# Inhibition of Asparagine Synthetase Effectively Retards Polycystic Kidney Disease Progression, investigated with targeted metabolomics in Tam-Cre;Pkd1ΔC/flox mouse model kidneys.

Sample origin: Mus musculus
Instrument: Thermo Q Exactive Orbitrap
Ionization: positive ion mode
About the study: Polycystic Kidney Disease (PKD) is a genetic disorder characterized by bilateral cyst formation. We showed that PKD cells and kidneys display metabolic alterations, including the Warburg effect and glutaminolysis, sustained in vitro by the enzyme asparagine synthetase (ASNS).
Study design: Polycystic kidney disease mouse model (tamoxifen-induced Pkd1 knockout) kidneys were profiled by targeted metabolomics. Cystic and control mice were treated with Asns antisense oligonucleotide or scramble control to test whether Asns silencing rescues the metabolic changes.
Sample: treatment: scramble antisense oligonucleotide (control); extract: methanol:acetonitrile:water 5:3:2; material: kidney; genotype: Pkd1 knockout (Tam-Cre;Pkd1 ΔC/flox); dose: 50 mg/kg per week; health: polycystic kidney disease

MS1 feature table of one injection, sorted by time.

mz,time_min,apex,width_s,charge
131.974,0.02,6.6e5,1,-
68.993,0.02,2.6e5,1,-
159.969,0.02,1.4e6,3,-
154.990,0.02,1.3e6,4,-
77.999,0.02,5.3e5,2,-
112.528,0.02,5.3e5,3,-
89.008,0.02,2.3e5,11,-
287.889,0.02,2.1e5,7,-
139.963,0.02,1.9e5,7,-
109.522,0.02,1.1e5,6,-
328.915,0.02,6.2e4,4,-
305.899,0.02,5.5e4,6,-
138.480,0.03,1.3e5,2,-
98.014,0.03,4.9e5,11,-
121.065,0.03,4.0e5,2,-
68.993,0.04,2.5e5,2,-
167.999,0.05,1.8e5,11,-
183.988,0.05,1.8e5,8,-
181.996,0.05,5.6e4,3,-
87.004,0.06,7.9e5,8,-
118.528,0.06,6.1e5,11,-
110.522,0.06,3.0e5,9,-
68.993,0.06,2.7e5,6,-
105.520,0.06,2.4e5,8,-
200.000,0.06,9.9e4,8,-
99.014,0.06,1.1e6,7,-
97.515,0.06,9.2e5,10,1
77.999,0.06,5.6e5,8,-
180.990,0.06,2.2e5,9,-
109.023,0.06,2.1e5,10,-
282.910,0.06,1.2e5,28,-
161.970,0.06,1.1e5,34,-
159.969,0.07,1.3e6,7,-
131.974,0.07,6.4e5,3,-
112.528,0.07,5.8e5,8,-
126.972,0.07,2.4e5,11,-
155.994,0.07,6.7e4,7,-
88.509,0.07,4.3e5,8,-
119.029,0.07,6.8e4,2,-
112.520,0.11,5.5e4,1,-
112.520,0.12,6.1e4,1,-
111.020,0.15,1.6e6,9,-
112.520,0.15,5.2e4,2,-
101.012,0.17,6.1e4,2,-
121.065,0.19,4.4e5,33,-
112.520,0.21,7.3e4,16,-
101.011,0.21,5.3e4,2,-
74.096,0.21,6.8e5,9,1
101.012,0.23,6.1e4,2,-
110.020,0.26,1.5e6,2,-
113.964,0.26,1.1e6,2,-
182.985,0.26,1.3e6,2,-
141.959,0.26,1.1e6,15,-
74.096,0.26,7.3e5,20,-
90.526,0.27,1.1e6,5,-
101.012,0.30,5.9e4,4,-
182.985,0.30,1.2e6,12,-
110.020,0.31,1.4e6,2,-
99.014,0.31,4.1e5,5,-
101.012,0.34,5.2e4,4,-
90.526,0.35,1.0e6,6,-
110.020,0.36,1.4e6,6,-
104.107,0.37,5.4e4,4,-
101.012,0.38,5.5e4,4,-
111.020,0.39,1.3e6,16,-
99.014,0.45,4.0e5,7,-
101.012,0.46,5.8e4,11,-
145.050,0.47,3.1e5,33,-
186.956,0.48,8.0e5,14,-
182.985,0.50,1.0e6,1,-
236.939,0.52,1.3e5,25,-
98.514,0.52,6.1e4,2,-
158.003,0.53,4.8e5,18,-
141.959,0.53,9.8e5,6,-
204.967,0.53,9.5e4,23,-
99.014,0.54,3.3e5,3,-
157.086,0.54,5.1e4,18,-
156.966,0.55,1.5e5,25,-
110.020,0.55,1.3e6,10,-
182.985,0.55,1.1e6,6,-
186.956,0.55,8.4e5,5,-
159.965,0.55,8.3e4,26,-
171.993,0.56,3.9e5,26,-
199.988,0.56,2.8e5,27,-
114.972,0.56,1.8e5,25,-
303.884,0.56,1.7e5,18,-
275.889,0.56,8.9e4,19,-
254.949,0.56,7.0e4,19,-
83.037,0.56,2.0e5,1,-
73.532,0.57,1.3e6,1,-
168.444,0.57,1.2e5,2,3
266.884,0.57,5.2e4,5,-
149.956,0.57,1.6e5,18,-
184.961,0.57,5.7e4,24,-
251.160,0.58,4.0e5,2,1
292.376,0.58,7.7e4,9,-
159.962,0.58,6.2e4,23,-
99.044,0.58,5.1e4,2,-
408.690,0.58,6.3e4,2,-
227.944,0.58,6.3e4,2,-
228.614,0.58,5.5e4,2,-
126.595,0.58,5.3e4,2,-
112.087,0.59,8.5e5,3,1
102.034,0.59,8.2e5,1,-
149.597,0.59,2.7e5,2,-
169.046,0.59,1.6e5,2,-
250.960,0.59,1.3e5,2,-
170.041,0.59,9.8e4,2,-
244.947,0.59,9.5e4,2,-
103.053,0.59,8.5e4,2,-
139.098,0.59,8.0e4,2,-
109.579,0.59,7.2e4,2,-
95.546,0.59,6.1e4,2,-
83.039,0.59,1.1e6,2,-
95.044,0.59,8.4e5,2,-
102.553,0.59,8.4e5,2,-
123.040,0.59,8.0e5,2,1
96.553,0.59,7.1e5,2,-
94.546,0.59,7.0e5,2,-
74.531,0.59,6.6e5,2,-
74.032,0.59,4.8e5,2,-
94.547,0.59,4.3e5,2,-
215.103,0.59,3.4e5,2,2
204.585,0.59,2.5e5,1,-
100.025,0.59,2.4e5,2,-
91.543,0.59,2.4e5,2,-
74.033,0.59,1.8e5,2,-
92.040,0.59,1.8e5,2,-
84.038,0.59,1.6e5,2,-
314.104,0.59,1.4e5,1,-
110.542,0.59,1.4e5,2,-
146.030,0.59,1.3e5,2,-
72.028,0.59,1.1e5,2,-
124.041,0.59,1.0e5,2,-
82.022,0.59,9.8e4,1,-
92.523,0.59,9.2e4,2,-
111.039,0.59,7.4e4,2,-
97.552,0.59,7.2e4,2,-
97.053,0.59,7.1e4,2,-
248.160,0.59,6.9e4,1,-
242.623,0.59,6.5e4,2,-
243.997,0.59,5.4e4,1,-
233.618,0.59,5.3e4,2,-
97.054,0.59,5.2e4,2,-
103.543,0.59,5.2e4,2,-
128.019,0.60,1.3e6,2,1
79.018,0.60,1.0e6,1,-
298.097,0.60,9.3e5,1,1
309.166,0.60,9.1e5,1,1
123.594,0.60,8.8e5,2,-
212.103,0.60,8.7e5,2,-
70.013,0.60,8.6e5,1,-
110.009,0.60,8.1e5,2,1
125.986,0.60,7.8e5,2,-
114.061,0.60,5.8e5,1,-
152.036,0.60,4.6e5,2,-
99.531,0.60,4.0e5,2,-
167.013,0.60,3.8e5,2,-
130.086,0.60,3.6e5,2,-
158.003,0.60,3.0e5,1,-
143.997,0.60,2.6e5,2,-
163.084,0.60,2.5e5,1,-
133.097,0.60,2.4e5,1,-
200.076,0.60,2.4e5,1,-
229.155,0.60,2.1e5,2,-
242.000,0.60,2.0e5,2,-
104.542,0.60,1.9e5,2,-
89.107,0.60,1.8e5,2,-
121.570,0.60,1.7e5,2,-
325.161,0.60,1.7e5,1,-
141.051,0.60,1.6e5,2,-
129.020,0.60,1.6e5,2,-
146.081,0.60,1.6e5,2,-
163.108,0.60,1.6e5,1,-
71.529,0.60,1.5e5,2,-
198.087,0.60,1.4e5,1,-
257.125,0.60,1.3e5,1,-
265.016,0.60,1.3e5,2,-
82.014,0.60,1.3e5,2,-
103.552,0.60,1.2e5,2,-
285.156,0.60,1.0e5,1,-
99.034,0.60,1.0e5,1,-
168.051,0.60,9.9e4,2,-
149.953,0.60,9.4e4,1,-
103.055,0.60,8.3e4,1,-
243.604,0.60,6.9e4,1,-
255.939,0.60,6.8e4,2,-
84.960,0.60,6.3e4,1,-
271.140,0.60,6.2e4,1,-
168.113,0.60,6.1e4,1,-
103.548,0.60,5.7e4,2,-
97.992,0.60,5.6e4,2,-
130.008,0.60,5.5e4,1,-
204.134,0.60,5.4e4,1,-
126.103,0.60,1.1e6,2,1
241.130,0.60,3.9e5,2,1
146.165,0.60,3.8e5,2,-
174.118,0.60,2.8e5,3,2
72.081,0.60,1.8e5,2,-
110.071,0.60,1.4e5,3,-
88.023,0.60,1.4e5,2,-
161.128,0.60,1.2e5,2,-
239.967,0.60,9.5e4,1,-
245.186,0.60,8.5e4,2,-
203.223,0.60,6.7e4,2,-
190.979,0.60,6.6e4,1,-
170.092,0.61,7.4e5,3,-
106.951,0.61,4.1e5,1,-
319.161,0.61,3.3e5,4,-
124.096,0.61,1.1e5,2,-
272.945,0.61,4.4e5,1,-
204.957,0.61,4.0e5,1,-
288.918,0.61,3.7e5,1,-
355.155,0.61,3.1e5,2,-
169.095,0.61,2.1e5,2,-
356.905,0.61,2.1e5,1,-
220.935,0.61,2.0e5,1,-
424.893,0.61,2.0e5,1,-
340.932,0.61,2.0e5,1,-
440.868,0.61,1.8e5,1,-
492.881,0.61,1.6e5,1,-
372.880,0.61,1.6e5,1,-
408.919,0.61,1.6e5,1,-
304.896,0.61,1.5e5,1,-
456.843,0.61,1.2e5,1,-
560.868,0.61,1.1e5,1,-
524.831,0.61,1.1e5,1,-
263.111,0.61,1.1e5,1,-
644.830,0.61,1.0e5,1,-
388.856,0.61,9.7e4,2,-
592.818,0.61,8.3e4,1,-
140.068,0.61,8.1e4,1,-
425.215,0.62,1.1e6,3,1
188.176,0.62,9.8e5,2,1
178.059,0.62,3.6e5,2,-
156.042,0.62,3.6e5,2,-
246.181,0.62,2.9e5,2,-
634.876,0.62,2.5e5,2,-
200.041,0.62,2.5e5,2,-
320.869,0.62,1.6e5,2,-
298.187,0.62,1.5e5,2,-
304.892,0.62,1.4e5,1,-
768.805,0.62,1.2e5,1,-
268.028,0.62,7.4e4,1,-
336.842,0.62,6.4e4,1,-
472.817,0.62,6.1e4,1,-
209.078,0.62,5.7e4,2,-
362.926,0.62,1.2e6,2,-
734.812,0.62,1.1e6,1,1
430.914,0.62,9.7e5,2,-
650.850,0.62,7.6e5,2,-
294.939,0.62,6.9e5,2,-
802.799,0.62,5.5e5,2,1
498.901,0.62,5.2e5,2,-
792.766,0.62,3.6e5,1,1
566.889,0.62,3.3e5,2,-
216.015,0.62,3.0e5,2,-
674.811,0.62,2.9e5,1,1
954.748,0.62,2.7e5,1,-
742.799,0.62,2.6e5,1,1
708.805,0.62,2.6e5,1,1
784.779,0.62,2.6e5,1,1
786.825,0.62,2.5e5,2,-
205.155,0.62,2.3e5,2,-
852.766,0.62,2.0e5,1,-
854.812,0.62,1.7e5,2,-
776.792,0.62,1.7e5,1,1
700.818,0.62,1.7e5,1,-
938.774,0.62,1.6e5,1,-
702.864,0.62,1.6e5,2,-
284.137,0.62,1.5e5,1,-
894.747,0.62,1.4e5,1,1
810.786,0.62,1.4e5,1,-
194.033,0.62,1.3e5,2,-
844.780,0.62,1.2e5,1,-
632.830,0.62,1.2e5,1,-
658.837,0.62,1.2e5,1,-
767.261,0.62,1.2e5,1,-
351.990,0.62,1.2e5,2,-
928.741,0.62,1.0e5,1,-
606.823,0.62,9.6e4,1,-
341.143,0.62,9.2e4,2,-
336.053,0.62,9.1e4,1,-
284.002,0.62,9.0e4,1,-
231.989,0.62,8.2e4,1,-
770.851,0.62,7.9e4,1,-
320.079,0.62,6.6e4,2,-
766.759,0.62,1.4e6,2,1
666.824,0.62,1.4e6,2,1
750.785,0.62,1.3e6,2,1
265.112,0.62,1.3e6,2,1
582.863,0.62,1.0e6,2,1
834.747,0.62,1.0e6,2,1
782.733,0.62,9.9e5,1,1
818.773,0.62,8.7e5,2,1
850.721,0.62,7.2e5,1,1
902.734,0.62,6.2e5,2,1
886.760,0.62,5.5e5,1,1
718.838,0.62,5.5e5,2,1
918.708,0.62,5.2e5,1,1
866.695,0.62,4.5e5,1,-
758.772,0.62,4.3e5,1,1
732.766,0.62,4.2e5,1,1
690.785,0.62,4.1e5,1,1
716.792,0.62,4.1e5,1,1
724.779,0.62,4.0e5,1,-
800.753,0.62,3.9e5,1,1
740.753,0.62,3.9e5,1,1
706.759,0.62,3.6e5,1,1
664.778,0.62,3.3e5,1,-
774.746,0.62,3.3e5,1,1
808.740,0.62,3.2e5,1,1
870.787,0.62,3.1e5,2,-
725.778,0.62,3.1e5,1,-
656.791,0.62,2.9e5,1,-
648.804,0.62,2.8e5,1,1
309.125,0.62,2.8e5,2,-
970.722,0.62,2.8e5,1,-
826.760,0.62,2.7e5,1,1
876.728,0.62,2.7e5,1,1
860.754,0.62,2.7e5,1,1
842.734,0.62,2.6e5,1,-
824.714,0.62,2.4e5,1,-
843.734,0.62,2.4e5,1,1
816.727,0.62,2.3e5,1,-
817.726,0.62,2.3e5,1,-
868.740,0.62,2.2e5,1,1
657.791,0.62,2.1e5,1,-
640.817,0.62,2.1e5,1,1
357.250,0.62,2.1e5,2,-
884.714,0.62,2.1e5,1,-
868.694,0.62,2.1e5,1,-
910.721,0.62,2.0e5,1,1
207.051,0.62,1.9e5,2,-
197.101,0.62,1.9e5,2,-
176.936,0.62,1.7e5,2,-
219.083,0.62,1.5e5,2,-
893.701,0.62,1.5e5,1,-
944.715,0.62,1.4e5,1,-
680.752,0.62,1.2e5,1,-
699.273,0.62,1.2e5,1,-
725.280,0.62,1.2e5,1,-
936.728,0.62,9.8e4,1,-
68.313,0.62,9.2e4,1,-
75.867,0.62,8.4e4,1,-
193.131,0.62,7.2e4,2,-
286.952,0.62,6.4e4,1,-
441.189,0.63,1.4e6,2,1
630.785,0.63,1.4e6,2,1
426.822,0.63,1.4e6,1,-
206.886,0.63,1.3e6,1,-
290.847,0.63,1.3e6,1,-
562.797,0.63,1.3e6,1,1
714.746,0.63,8.9e5,1,1
358.835,0.63,8.7e5,1,-
84.911,0.63,7.5e5,2,-
646.759,0.63,7.4e5,1,-
578.771,0.63,6.5e5,1,-
510.783,0.63,5.8e5,1,-
192.910,0.63,5.5e5,2,-
496.807,0.63,5.4e5,1,-
798.707,0.63,4.4e5,1,-
428.820,0.63,4.4e5,1,-
730.720,0.63,4.0e5,1,-
292.845,0.63,3.7e5,1,-
442.796,0.63,3.3e5,1,-
86.909,0.63,3.3e5,2,-
662.733,0.63,3.3e5,1,-
208.884,0.63,2.9e5,1,-
748.740,0.63,2.8e5,1,1
648.757,0.63,2.8e5,1,-
934.682,0.63,2.7e5,1,-
580.769,0.63,2.4e5,1,-
151.626,0.63,2.3e5,2,-
672.765,0.63,2.3e5,1,-
360.833,0.63,2.2e5,1,-
800.706,0.63,2.2e5,1,-
512.781,0.63,2.0e5,1,-
732.718,0.63,1.9e5,1,-
235.057,0.63,1.9e5,2,-
926.695,0.63,1.7e5,1,-
790.720,0.63,1.6e5,1,-
108.949,0.63,1.6e5,2,-
859.707,0.63,1.5e5,1,-
814.682,0.63,1.4e5,1,-
179.128,0.63,1.3e5,2,-
444.794,0.63,1.0e5,1,-
262.896,0.63,7.8e4,1,-
83.022,0.63,7.0e4,2,-
247.165,0.63,2.4e5,1,-
381.167,0.63,1.5e5,2,-
365.194,0.63,1.3e5,2,-
213.075,0.63,1.3e5,2,-
219.026,0.64,6.3e5,1,-
122.081,0.64,4.9e5,2,-
106.086,0.64,4.2e5,2,-
150.113,0.64,4.1e5,1,-
335.135,0.64,1.9e5,1,-
164.008,0.64,1.5e6,1,-
219.134,0.64,1.1e6,1,-
